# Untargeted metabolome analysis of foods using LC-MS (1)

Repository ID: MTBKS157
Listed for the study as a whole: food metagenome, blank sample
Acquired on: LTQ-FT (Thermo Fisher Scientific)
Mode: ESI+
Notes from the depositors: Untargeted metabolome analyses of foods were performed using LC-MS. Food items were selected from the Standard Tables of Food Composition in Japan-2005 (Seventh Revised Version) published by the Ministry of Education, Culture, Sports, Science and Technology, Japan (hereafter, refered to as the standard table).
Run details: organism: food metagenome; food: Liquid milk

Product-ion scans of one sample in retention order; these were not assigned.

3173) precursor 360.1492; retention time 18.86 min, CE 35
168.1413 | 13
186.0121 | 33
270.1055 | 16
324.1972 | 23
325.0253 | 64
342.8747 | 999

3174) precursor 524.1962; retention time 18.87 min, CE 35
162.9414 | 40
165.0338 | 82
182.0503 | 999
288.7019 | 19
307.3478 | 23
325.0548 | 92
342.7437 | 72
475.3382 | 29
506.1633 | 45

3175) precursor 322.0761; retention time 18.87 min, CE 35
258.0833 | 11
276.1096 | 101
285.9401 | 300
303.9892 | 999

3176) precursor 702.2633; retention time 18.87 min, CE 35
582.0193 | 245
684.2663 | 999

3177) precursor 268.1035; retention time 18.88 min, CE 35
135.9669 | 999

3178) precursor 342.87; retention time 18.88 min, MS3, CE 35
205.3781 | 640
325.2697 | 999

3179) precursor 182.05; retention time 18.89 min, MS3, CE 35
135.9216 | 206
165.0269 | 999

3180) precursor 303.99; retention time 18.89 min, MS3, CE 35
258.0421 | 187
276.1353 | 821
285.9285 | 999

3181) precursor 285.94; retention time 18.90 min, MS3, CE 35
130.0847 | 40
222.0009 | 78
239.8952 | 84
258.1407 | 999
267.8631 | 75

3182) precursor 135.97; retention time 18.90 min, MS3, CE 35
99.8284 | 999
135.9726 | 357

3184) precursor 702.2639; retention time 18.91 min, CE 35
257.2882 | 397
381.0470 | 337
582.2798 | 350
666.8759 | 885
693.1612 | 999

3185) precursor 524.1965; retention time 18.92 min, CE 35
163.0086 | 54
165.0639 | 92
182.0477 | 999
260.9999 | 16
325.0299 | 200
342.8958 | 168
348.1437 | 10
426.6700 | 48
506.1653 | 12

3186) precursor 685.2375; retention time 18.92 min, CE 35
365.4102 | 999
474.3911 | 174
587.9388 | 148
667.8329 | 716

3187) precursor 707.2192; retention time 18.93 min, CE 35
347.2194 | 11
365.2216 | 999
535.7202 | 13

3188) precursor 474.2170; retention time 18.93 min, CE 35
144.8935 | 26
162.9205 | 335
288.7881 | 59
306.9311 | 24
324.3650 | 185
325.0267 | 999
340.4030 | 13
342.3762 | 45
343.0403 | 623
453.3751 | 17
455.7729 | 28
456.3935 | 17

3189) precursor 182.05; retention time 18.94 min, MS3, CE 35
135.9953 | 209
154.1947 | 13
164.9934 | 999

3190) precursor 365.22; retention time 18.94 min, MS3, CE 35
184.9782 | 36
203.0468 | 244
244.9779 | 37
305.1345 | 999
335.1680 | 19
347.2443 | 765

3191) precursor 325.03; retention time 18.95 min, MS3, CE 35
127.3421 | 102
144.9003 | 483
163.0434 | 999
206.2992 | 141
288.7999 | 314

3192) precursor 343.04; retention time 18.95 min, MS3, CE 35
181.1071 | 85
217.1017 | 303
324.5812 | 999
325.2354 | 636

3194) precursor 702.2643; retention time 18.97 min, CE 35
325.1010 | 111
360.3006 | 225
381.2247 | 484
499.2622 | 149
528.0941 | 187
531.0720 | 544
582.2540 | 349
603.4820 | 457
684.6712 | 999

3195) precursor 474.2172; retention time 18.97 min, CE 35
144.9352 | 35
162.8565 | 337
271.0825 | 40
289.0654 | 29
306.8756 | 83
324.2010 | 33
324.9700 | 999
342.8692 | 502

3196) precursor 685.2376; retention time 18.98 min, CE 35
325.0398 | 203
331.0476 | 83
342.7746 | 215
344.0612 | 471
365.0593 | 653
430.1069 | 178
434.6581 | 125
493.9867 | 679
544.3088 | 67
588.1377 | 88
624.6695 | 124
631.5579 | 230
641.7609 | 320
648.9280 | 71
668.0355 | 999

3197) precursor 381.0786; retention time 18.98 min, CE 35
152.0069 | 102
189.0831 | 57
249.2160 | 999
250.0743 | 65
254.8446 | 54
294.2074 | 77
304.3722 | 144
321.0898 | 34
335.7275 | 190
363.2085 | 415

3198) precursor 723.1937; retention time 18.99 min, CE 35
381.2133 | 999
531.3419 | 66
659.6799 | 311
687.1437 | 23

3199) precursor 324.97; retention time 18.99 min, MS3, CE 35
126.9399 | 285
162.9781 | 999

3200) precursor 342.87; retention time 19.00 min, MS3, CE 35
253.3881 | 200
324.8872 | 999

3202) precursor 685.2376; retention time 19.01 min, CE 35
325.2294 | 167
326.0743 | 114
343.8622 | 261
365.2155 | 999
396.1071 | 89
452.1524 | 331
469.9333 | 62
494.4175 | 185
505.8425 | 51
667.4390 | 714
668.3450 | 76

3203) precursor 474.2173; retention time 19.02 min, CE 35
144.8940 | 49
162.8438 | 242
270.9744 | 25
289.2518 | 39
306.9109 | 75
324.8541 | 999
342.9669 | 462
456.2832 | 35

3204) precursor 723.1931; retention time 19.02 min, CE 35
332.5045 | 71
381.3696 | 999
412.6379 | 359
531.0517 | 71
603.1699 | 49

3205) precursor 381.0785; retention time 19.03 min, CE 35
131.9007 | 83
153.0148 | 81
166.0013 | 89
183.2360 | 71
248.9569 | 789
252.9258 | 35
266.1103 | 218
279.2098 | 128
327.1588 | 148
344.6966 | 79
363.1958 | 999
372.1268 | 159

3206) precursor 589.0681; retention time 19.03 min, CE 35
234.9279 | 16
277.0723 | 276
288.8553 | 15
318.8690 | 19
331.1326 | 100
336.8419 | 441
349.0161 | 22
379.0076 | 36
397.0745 | 999
409.0980 | 20
427.0400 | 70
469.0834 | 17
528.9766 | 60
553.0751 | 17
571.0928 | 130

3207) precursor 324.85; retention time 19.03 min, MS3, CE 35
162.9477 | 999
271.0815 | 431

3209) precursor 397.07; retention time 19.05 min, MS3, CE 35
271.0562 | 11
277.0792 | 475
288.9230 | 47
294.7664 | 28
301.0680 | 26
307.0650 | 49
319.0202 | 95
331.0045 | 535
336.9326 | 999
349.0515 | 110
366.4564 | 20
379.0599 | 48

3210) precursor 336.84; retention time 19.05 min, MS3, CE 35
277.1746 | 999

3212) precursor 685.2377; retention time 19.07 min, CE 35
324.6942 | 109
341.1777 | 75
342.8055 | 999
504.9919 | 316
649.0911 | 87
665.9409 | 78
666.9621 | 625

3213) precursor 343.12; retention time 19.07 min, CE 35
144.9991 | 10
162.8733 | 129
180.8066 | 38
288.7024 | 28
306.1916 | 13
306.9409 | 51
324.9406 | 999
331.9215 | 16

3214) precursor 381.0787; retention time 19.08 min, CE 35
231.1555 | 176
249.2002 | 45
250.0285 | 89
306.1147 | 112
318.9650 | 55
326.7469 | 190
344.8299 | 241
355.3743 | 74
362.4229 | 125
363.1847 | 999

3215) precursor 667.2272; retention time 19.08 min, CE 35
450.8615 | 263
648.9887 | 999

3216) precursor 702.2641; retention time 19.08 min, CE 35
393.6613 | 989
558.9732 | 306
560.5934 | 215
678.3064 | 999

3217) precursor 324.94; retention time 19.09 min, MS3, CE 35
146.9052 | 107
162.9379 | 999
182.0814 | 95
218.4980 | 109
265.3752 | 113
